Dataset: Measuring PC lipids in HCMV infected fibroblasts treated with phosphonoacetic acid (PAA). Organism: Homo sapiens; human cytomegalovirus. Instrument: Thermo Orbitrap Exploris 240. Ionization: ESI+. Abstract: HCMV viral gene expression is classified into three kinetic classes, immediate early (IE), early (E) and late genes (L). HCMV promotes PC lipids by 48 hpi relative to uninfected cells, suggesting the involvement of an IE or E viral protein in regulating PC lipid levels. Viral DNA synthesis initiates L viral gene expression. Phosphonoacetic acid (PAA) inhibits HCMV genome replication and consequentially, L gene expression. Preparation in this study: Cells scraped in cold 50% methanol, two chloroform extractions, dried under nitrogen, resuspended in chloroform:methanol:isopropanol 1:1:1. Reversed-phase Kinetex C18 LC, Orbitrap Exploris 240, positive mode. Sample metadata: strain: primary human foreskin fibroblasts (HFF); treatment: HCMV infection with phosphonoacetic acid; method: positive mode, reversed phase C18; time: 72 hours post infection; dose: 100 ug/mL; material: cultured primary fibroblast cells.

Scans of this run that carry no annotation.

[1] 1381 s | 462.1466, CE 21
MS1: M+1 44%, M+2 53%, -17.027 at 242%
**very strong (>50%)** 55.1020, 68.4705, 69.1292, 116.6115, 191.0495, 260.8579

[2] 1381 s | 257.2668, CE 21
**very strong (>50%)** 257.2668
**medium (4-15%)** 93.0969, 150.1053, 195.0124, 221.8320, 233.0282, 234.0652

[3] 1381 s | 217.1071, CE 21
**very strong (>50%)** 217.1063
**strong (15-50%)** 173.0811
**medium (4-15%)** 48.9039, 51.9300, 117.0937, 149.1332, 155.0703

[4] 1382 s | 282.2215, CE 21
**very strong (>50%)** 203.0853, 282.2227
**strong (15-50%)** 90.9767
**medium (4-15%)** 77.0368, 123.1350

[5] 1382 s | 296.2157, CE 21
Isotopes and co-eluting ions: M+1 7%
**very strong (>50%)** 207.1855, 296.2155
**strong (15-50%)** 125.1072
**medium (4-15%)** 90.9766, 276.1249

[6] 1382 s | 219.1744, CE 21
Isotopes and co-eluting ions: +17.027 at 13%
**very strong (>50%)** 219.1742
**medium (4-15%)** 54.0685, 76.1025

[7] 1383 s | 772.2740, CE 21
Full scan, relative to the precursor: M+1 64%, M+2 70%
**very strong (>50%)** 239.0957, 247.2215, 424.4304, 772.2710
**strong (15-50%)** 149.9097, 346.0293, 542.9488, 591.6020, 671.8203, 737.5559

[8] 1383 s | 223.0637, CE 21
**very strong (>50%)** 203.0856, 223.0630
**strong (15-50%)** 94.0189, 145.9085, 154.9865
**medium (4-15%)** 93.0873

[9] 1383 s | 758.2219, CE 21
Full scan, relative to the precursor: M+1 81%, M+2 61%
**very strong (>50%)** 758.2211
**strong (15-50%)** 299.0617, 415.0366
**medium (4-15%)** 203.0856, 221.0841, 281.0514, 355.0681, 359.0290, 429.0886, 503.1071

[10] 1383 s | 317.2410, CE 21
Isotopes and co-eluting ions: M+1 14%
**very strong (>50%)** 102.1276, 203.0857
**strong (15-50%)** 62.0315, 130.1688, 193.8469, 209.9824, 288.8599, 306.2550

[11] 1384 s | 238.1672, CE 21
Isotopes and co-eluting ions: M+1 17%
**very strong (>50%)** 238.1673
**strong (15-50%)** 131.0855, 132.0890
**medium (4-15%)** 125.9313, 153.1122, 164.8764

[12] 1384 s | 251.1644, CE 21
**very strong (>50%)** 203.0854, 251.1639
**strong (15-50%)** 90.9766, 142.8468, 223.0747

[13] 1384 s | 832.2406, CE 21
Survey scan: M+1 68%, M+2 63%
**very strong (>50%)** 832.2393
**strong (15-50%)** 203.0851, 299.0620, 355.0699
**medium (4-15%)** 149.0451, 221.0846, 225.0433, 239.0948, 281.0501, 415.0360

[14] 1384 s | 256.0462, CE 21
**very strong (>50%)** 194.0093, 256.0461
**strong (15-50%)** 203.0852
**medium (4-15%)** 158.1716, 213.8027, 234.0034

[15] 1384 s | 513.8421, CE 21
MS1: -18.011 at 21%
**very strong (>50%)** 61.7371, 65.7118, 68.2721, 75.8563, 77.7143, 101.3672, 101.4507, 150.4039, 175.2521, 393.0880

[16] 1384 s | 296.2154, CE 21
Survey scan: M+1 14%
**very strong (>50%)** 134.1237, 208.1891, 281.0515
**strong (15-50%)** 101.8702, 101.8745, 118.8881, 147.0126, 265.8969

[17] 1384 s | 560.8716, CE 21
**very strong (>50%)** 75.0799, 89.1138, 136.0047, 527.1527, 540.0085

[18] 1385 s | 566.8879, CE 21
**very strong (>50%)** 239.9108, 397.6983, 443.0622, 467.2103

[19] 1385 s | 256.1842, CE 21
**very strong (>50%)** 256.1841
**medium (4-15%)** 194.0093
**weak (<4%)** 98.9214, 108.9654, 161.0983, 162.9277

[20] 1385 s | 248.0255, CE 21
**very strong (>50%)** 203.0850, 248.0256
**strong (15-50%)** 174.9731
**medium (4-15%)** 61.4873, 68.4917, 71.3085, 78.5636

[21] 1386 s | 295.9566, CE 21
**very strong (>50%)** 207.1853
**strong (15-50%)** 90.9767, 125.1073, 203.0854, 295.9564
**medium (4-15%)** 68.0444, 163.8895, 203.2081

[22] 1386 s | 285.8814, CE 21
**very strong (>50%)** 113.0402, 128.9690, 166.0486

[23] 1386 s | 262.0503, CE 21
**very strong (>50%)** 203.0855
**strong (15-50%)** 51.4389, 52.2580, 53.4304, 66.7360, 74.1260, 209.9983, 234.1288

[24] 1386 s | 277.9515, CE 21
**very strong (>50%)** 91.9529, 111.0721, 117.9284, 128.9032, 135.0648, 153.1895, 157.0581, 185.0792, 208.1929

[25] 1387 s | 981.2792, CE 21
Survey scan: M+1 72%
**very strong (>50%)** 131.8806, 148.8195, 201.0703, 266.0224, 479.9308, 628.7637, 653.0060

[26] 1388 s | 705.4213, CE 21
**very strong (>50%)** 76.6025, 80.2870, 115.4298, 115.5702, 148.0543, 153.5974, 358.7728, 619.5745

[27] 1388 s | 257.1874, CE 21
**very strong (>50%)** 257.1878
**medium (4-15%)** 74.0909, 83.0951, 159.1581

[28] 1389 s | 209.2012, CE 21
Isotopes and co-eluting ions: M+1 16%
**very strong (>50%)** 209.2012
**weak (<4%)** 59.9278, 84.0028, 149.0234

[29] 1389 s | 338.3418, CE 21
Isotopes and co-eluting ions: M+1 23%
**very strong (>50%)** 338.3414
**medium (4-15%)** 97.0560, 142.1694, 216.0372

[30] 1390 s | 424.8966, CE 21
**very strong (>50%)** 136.0192, 158.9638, 305.0584, 394.9407

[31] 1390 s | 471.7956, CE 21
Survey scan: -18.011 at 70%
**very strong (>50%)** 202.0777
**strong (15-50%)** 61.0822, 64.0611, 73.9702, 78.9180, 98.0019, 148.0365, 181.2299, 203.0851, 255.0306

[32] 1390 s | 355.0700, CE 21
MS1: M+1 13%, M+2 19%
**very strong (>50%)** 202.0780, 355.0703
**strong (15-50%)** 73.0468, 285.0092
**medium (4-15%)** 203.0828, 348.3137

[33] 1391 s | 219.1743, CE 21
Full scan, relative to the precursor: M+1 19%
**very strong (>50%)** 219.1743
**strong (15-50%)** 202.0779
**medium (4-15%)** 135.1544

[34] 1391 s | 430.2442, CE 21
**very strong (>50%)** 158.9644, 202.0777
**strong (15-50%)** 53.0663, 79.8709, 84.9200, 98.9841, 430.2445

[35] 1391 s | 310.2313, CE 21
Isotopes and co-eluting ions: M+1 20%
**very strong (>50%)** 202.0780, 310.2308
**strong (15-50%)** 125.1077, 207.1857
**medium (4-15%)** 52.9538, 90.9145, 241.8239, 269.1660, 299.3708

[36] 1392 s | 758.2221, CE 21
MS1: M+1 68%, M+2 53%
**very strong (>50%)** 758.2208
**strong (15-50%)** 202.0776, 299.0611
**medium (4-15%)** 149.0448, 281.0514, 355.0683, 359.0291, 415.0358, 429.0883, 503.1070

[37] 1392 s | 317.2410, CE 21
**very strong (>50%)** 102.1277, 202.0781
**strong (15-50%)** 67.0637, 249.1395

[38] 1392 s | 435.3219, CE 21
**very strong (>50%)** 202.0777
**strong (15-50%)** 62.0265, 136.9966, 142.0217, 326.1112

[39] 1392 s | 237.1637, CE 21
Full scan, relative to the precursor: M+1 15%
**very strong (>50%)** 202.0779
**strong (15-50%)** 65.0408, 131.0855, 132.0889, 167.9934, 205.0932

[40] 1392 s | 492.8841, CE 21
**very strong (>50%)** 102.1277, 202.0779
**strong (15-50%)** 158.9643
**medium (4-15%)** 55.9103, 161.0516, 217.2002, 492.8846

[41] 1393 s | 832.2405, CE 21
**very strong (>50%)** 832.2414
**strong (15-50%)** 203.0855, 299.0622, 355.0702
**medium (4-15%)** 221.0849, 225.0425, 239.0956, 341.0187, 359.0289, 415.0375

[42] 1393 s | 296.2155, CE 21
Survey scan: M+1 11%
**very strong (>50%)** 296.2152
**strong (15-50%)** 125.1075, 203.0850, 207.1857
**medium (4-15%)** 51.0563, 90.9766, 151.0661, 185.7765, 203.1814

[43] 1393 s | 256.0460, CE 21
**very strong (>50%)** 194.0090, 256.0458
**medium (4-15%)** 99.0150, 107.0811, 148.1507

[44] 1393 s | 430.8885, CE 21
**very strong (>50%)** 158.9640
**strong (15-50%)** 98.9840, 110.0729, 255.0577, 310.1124, 335.9300

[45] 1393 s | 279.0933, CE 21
**very strong (>50%)** 149.0233
**strong (15-50%)** 279.0925
**medium (4-15%)** 78.0375, 161.9771, 164.9199, 167.0339, 197.8906, 200.8656, 246.0459, 251.0699

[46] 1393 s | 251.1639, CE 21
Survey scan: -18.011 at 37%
**very strong (>50%)** 251.1635
**strong (15-50%)** 58.0667, 80.0240, 80.9441, 98.9841, 106.1265, 124.9619, 139.9370, 209.8882, 223.0759

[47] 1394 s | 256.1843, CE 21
**very strong (>50%)** 256.1840
**medium (4-15%)** 194.0092
**weak (<4%)** 51.9788, 95.1338, 96.9372, 118.9650, 125.1459, 162.1569, 171.2208, 239.8933

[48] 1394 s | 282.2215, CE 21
**very strong (>50%)** 282.2218
**strong (15-50%)** 85.0752, 90.9768, 157.1293

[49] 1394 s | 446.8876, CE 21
**very strong (>50%)** 63.0173, 80.8707, 90.0800, 103.9833, 130.1611, 133.8824, 196.9079, 240.8599, 295.3591, 430.7619

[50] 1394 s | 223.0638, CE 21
**very strong (>50%)** 223.0643
**strong (15-50%)** 73.9493, 141.9114, 145.0649, 149.0226, 183.8251

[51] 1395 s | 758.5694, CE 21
**very strong (>50%)** 281.0507, 299.0616, 359.0283, 415.0358
**strong (15-50%)** 149.0450, 221.0846, 341.0184, 355.0701, 429.0887, 503.1080

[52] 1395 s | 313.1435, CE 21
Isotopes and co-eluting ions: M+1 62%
**very strong (>50%)** 60.8055, 71.7158, 90.9324, 92.5238, 109.3826, 282.1980

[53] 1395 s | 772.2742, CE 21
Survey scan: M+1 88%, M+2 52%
**very strong (>50%)** 203.0857
**strong (15-50%)** 239.0941, 677.2306, 730.5536
**medium (4-15%)** 430.9234, 596.4863

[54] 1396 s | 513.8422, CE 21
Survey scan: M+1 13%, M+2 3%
**very strong (>50%)** 203.0852
**strong (15-50%)** 78.0303, 363.7883, 369.9155

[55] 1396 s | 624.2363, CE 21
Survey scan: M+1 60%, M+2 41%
**very strong (>50%)** 221.0844, 239.0955, 624.2367
**strong (15-50%)** 72.9530, 210.8986, 286.9961, 308.2609, 597.2917, 619.5298

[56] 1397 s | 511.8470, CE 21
**very strong (>50%)** 55.9924, 62.0538, 123.9768, 275.1524, 430.7697, 443.6987, 483.3177

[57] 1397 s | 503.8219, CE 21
**very strong (>50%)** 56.1154, 56.7875, 76.3940, 78.6130, 98.1613, 129.4361, 139.9816, 151.6935, 170.1830, 199.1679

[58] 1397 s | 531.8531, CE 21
**very strong (>50%)** 188.9496, 207.9988, 214.1880, 350.2122, 371.7531, 373.9597, 420.8837, 461.1369

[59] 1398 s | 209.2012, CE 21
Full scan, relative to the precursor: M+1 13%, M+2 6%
**very strong (>50%)** 209.2012
**weak (<4%)** 99.9078, 122.1138, 152.0559, 161.1045, 167.9662

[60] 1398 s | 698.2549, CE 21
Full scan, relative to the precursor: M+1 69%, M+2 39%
**very strong (>50%)** 203.0860, 698.2559
**strong (15-50%)** 221.0841, 225.0425, 239.0950, 259.2827, 295.1035, 369.1234, 591.1369, 601.9013

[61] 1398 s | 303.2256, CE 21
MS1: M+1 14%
**very strong (>50%)** 102.1277
**strong (15-50%)** 58.0887, 77.9238, 193.7998

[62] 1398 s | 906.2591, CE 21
**very strong (>50%)** 906.2571
**strong (15-50%)** 138.0809, 251.9199, 299.0615, 355.0699, 392.8443, 429.0874, 491.1750, 628.4109, 895.4426

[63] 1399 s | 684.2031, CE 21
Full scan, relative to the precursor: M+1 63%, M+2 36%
**very strong (>50%)** 684.2025
**strong (15-50%)** 341.0170, 355.0699, 359.0281, 429.0886
**medium (4-15%)** 73.0469, 221.0845, 239.0953, 295.1031, 299.0621

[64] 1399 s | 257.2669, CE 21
**very strong (>50%)** 257.2669
**medium (4-15%)** 62.0099, 168.9587, 190.8098, 195.0123, 224.8031

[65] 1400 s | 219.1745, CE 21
**very strong (>50%)** 219.1742
**medium (4-15%)** 83.0861, 118.0211, 128.1326, 188.7970

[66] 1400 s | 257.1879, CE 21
**very strong (>50%)** 203.0859, 257.1876
**medium (4-15%)** 68.0026, 85.9562, 125.8584, 134.9454

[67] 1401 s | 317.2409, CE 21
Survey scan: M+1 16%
**very strong (>50%)** 102.1277, 203.0853
**strong (15-50%)** 117.0333, 122.8565, 201.9594

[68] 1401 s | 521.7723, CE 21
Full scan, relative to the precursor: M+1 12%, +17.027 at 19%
**very strong (>50%)** 203.0857, 330.8445
**strong (15-50%)** 152.0450, 521.7708

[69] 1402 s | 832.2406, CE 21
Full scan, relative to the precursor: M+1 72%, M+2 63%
**very strong (>50%)** 355.0696, 832.2398
**strong (15-50%)** 299.0612
**medium (4-15%)** 221.0846, 225.0428, 239.0953, 281.0512, 359.0282, 415.0354, 499.1624

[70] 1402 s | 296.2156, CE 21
**very strong (>50%)** 296.2153
**strong (15-50%)** 125.1073, 203.0850, 207.1856
**medium (4-15%)** 50.8970, 69.0234, 90.9768, 115.1305, 150.1968, 294.0958

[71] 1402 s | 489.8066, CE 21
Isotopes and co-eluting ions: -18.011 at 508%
**very strong (>50%)** 60.0633, 98.0193, 203.0972, 404.9639

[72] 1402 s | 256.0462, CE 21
**very strong (>50%)** 194.0096, 256.0458
**medium (4-15%)** 127.1200, 127.9033

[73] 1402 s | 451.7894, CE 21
**very strong (>50%)** 203.0852
**strong (15-50%)** 60.0810, 101.9367, 110.1151, 112.0590, 223.9801, 316.7971, 361.7951, 392.8132
**medium (4-15%)** 421.2563

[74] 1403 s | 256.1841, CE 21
**very strong (>50%)** 256.1841
**medium (4-15%)** 194.0091, 203.0856
**weak (<4%)** 121.8694, 126.8662, 184.1413

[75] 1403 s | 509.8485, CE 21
**very strong (>50%)** 202.0779
**strong (15-50%)** 418.2724, 422.8032
**medium (4-15%)** 60.0577, 89.8792, 91.1240, 203.0848, 363.2359, 415.7198

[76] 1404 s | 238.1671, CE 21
**very strong (>50%)** 238.1670
**strong (15-50%)** 132.0889, 202.0775
**medium (4-15%)** 68.9411, 111.1092, 131.0854, 146.9681, 170.1370

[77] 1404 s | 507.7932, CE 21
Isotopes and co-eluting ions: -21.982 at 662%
**very strong (>50%)** 202.0774
**strong (15-50%)** 124.0222, 142.9328, 209.8422, 246.1639, 330.8446, 507.7944

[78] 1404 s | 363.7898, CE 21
**very strong (>50%)** 202.0777
**strong (15-50%)** 61.0393, 126.8638, 158.9637

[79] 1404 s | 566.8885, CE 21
**very strong (>50%)** 202.0774
**strong (15-50%)** 96.0277, 354.9420, 362.2668, 539.4041

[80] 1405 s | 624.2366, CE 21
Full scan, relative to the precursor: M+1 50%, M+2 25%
**very strong (>50%)** 202.0775
**strong (15-50%)** 203.0804, 221.0850, 239.0951, 295.1028, 337.2328, 354.0923, 369.1237, 535.6784, 624.2361

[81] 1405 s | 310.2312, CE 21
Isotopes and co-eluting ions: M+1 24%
**very strong (>50%)** 202.0775, 207.1855, 310.2313
**strong (15-50%)** 62.8943, 70.8811, 92.8682, 125.1071, 203.7623
**medium (4-15%)** 79.9569

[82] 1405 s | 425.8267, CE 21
**very strong (>50%)** 202.0779
**strong (15-50%)** 65.8904, 101.0309, 122.0965, 363.7891, 425.8233

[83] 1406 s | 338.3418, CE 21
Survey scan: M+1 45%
**very strong (>50%)** 338.3410
**medium (4-15%)** 88.0592, 89.0296, 94.1274, 100.8811, 113.1082, 176.0582, 257.8816, 282.9865, 283.3371

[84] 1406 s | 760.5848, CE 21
**very strong (>50%)** 281.0514, 299.0622, 760.5849
**strong (15-50%)** 149.0450, 184.0734, 283.0487, 300.0634, 301.0588, 417.0354, 431.0844

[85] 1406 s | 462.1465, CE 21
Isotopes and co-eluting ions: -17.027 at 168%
**very strong (>50%)** 64.0576, 92.9690, 255.7513, 382.3626, 427.7041

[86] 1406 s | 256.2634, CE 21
**very strong (>50%)** 256.2634
**medium (4-15%)** 194.0094
**weak (<4%)** 62.0151, 76.0749, 151.9356, 181.9319, 219.9183

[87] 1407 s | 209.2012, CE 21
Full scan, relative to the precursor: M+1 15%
**very strong (>50%)** 209.2012
**weak (<4%)** 58.9664, 62.0497, 89.9090, 138.1207, 138.1285

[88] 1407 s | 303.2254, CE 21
**very strong (>50%)** 102.1276
**strong (15-50%)** 59.3934, 67.3118, 71.1995, 73.5038, 96.7187, 98.4755, 102.0574, 118.0631, 127.2018

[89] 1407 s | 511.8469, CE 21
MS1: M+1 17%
**very strong (>50%)** 216.2203, 293.0406, 353.1132, 432.4581

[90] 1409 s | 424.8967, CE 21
**very strong (>50%)** 158.9641, 424.8981
**strong (15-50%)** 204.1451, 363.7905

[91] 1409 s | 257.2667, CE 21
**very strong (>50%)** 257.2670
**strong (15-50%)** 203.0857
**medium (4-15%)** 82.0478

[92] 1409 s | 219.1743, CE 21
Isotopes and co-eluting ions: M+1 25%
**very strong (>50%)** 219.1741
**strong (15-50%)** 203.0853
**medium (4-15%)** 74.8837, 117.9391, 125.0386, 146.9058

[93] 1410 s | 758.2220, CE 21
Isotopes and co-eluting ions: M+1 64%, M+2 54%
**very strong (>50%)** 758.2214
**strong (15-50%)** 299.0614
**medium (4-15%)** 149.0446, 281.0514, 341.0180, 355.0698, 359.0285, 415.0359, 429.0861, 503.1073

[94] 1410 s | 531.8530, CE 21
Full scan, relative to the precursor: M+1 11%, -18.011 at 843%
**very strong (>50%)** 75.0408, 107.0937, 167.0358, 214.9322, 306.9372, 419.7902, 508.2213

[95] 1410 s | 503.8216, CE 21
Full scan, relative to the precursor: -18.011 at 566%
**very strong (>50%)** 92.9497, 105.0712, 130.0219, 185.9695, 199.9720, 201.9057, 458.3576

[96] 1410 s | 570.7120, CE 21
**very strong (>50%)** 480.7164, 570.7098
**strong (15-50%)** 67.5378, 72.6851, 86.9818

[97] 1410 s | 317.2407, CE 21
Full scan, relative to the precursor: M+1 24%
**very strong (>50%)** 102.1277, 203.0854
**strong (15-50%)** 54.0181, 54.0706, 223.7445

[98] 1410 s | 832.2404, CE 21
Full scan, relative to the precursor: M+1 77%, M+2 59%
**very strong (>50%)** 355.0703, 832.2399
**strong (15-50%)** 203.0860, 299.0621
**medium (4-15%)** 221.0839, 239.0954, 281.0518, 359.0287, 415.0366, 503.1046

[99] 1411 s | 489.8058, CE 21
**very strong (>50%)** 79.1065, 79.9890, 83.9634, 112.1367, 173.9673, 205.0708, 211.9347

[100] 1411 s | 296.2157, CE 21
**very strong (>50%)** 296.2153
**strong (15-50%)** 125.1073, 203.0851, 207.1857
**medium (4-15%)** 58.9932, 90.9766, 145.9590, 213.8320
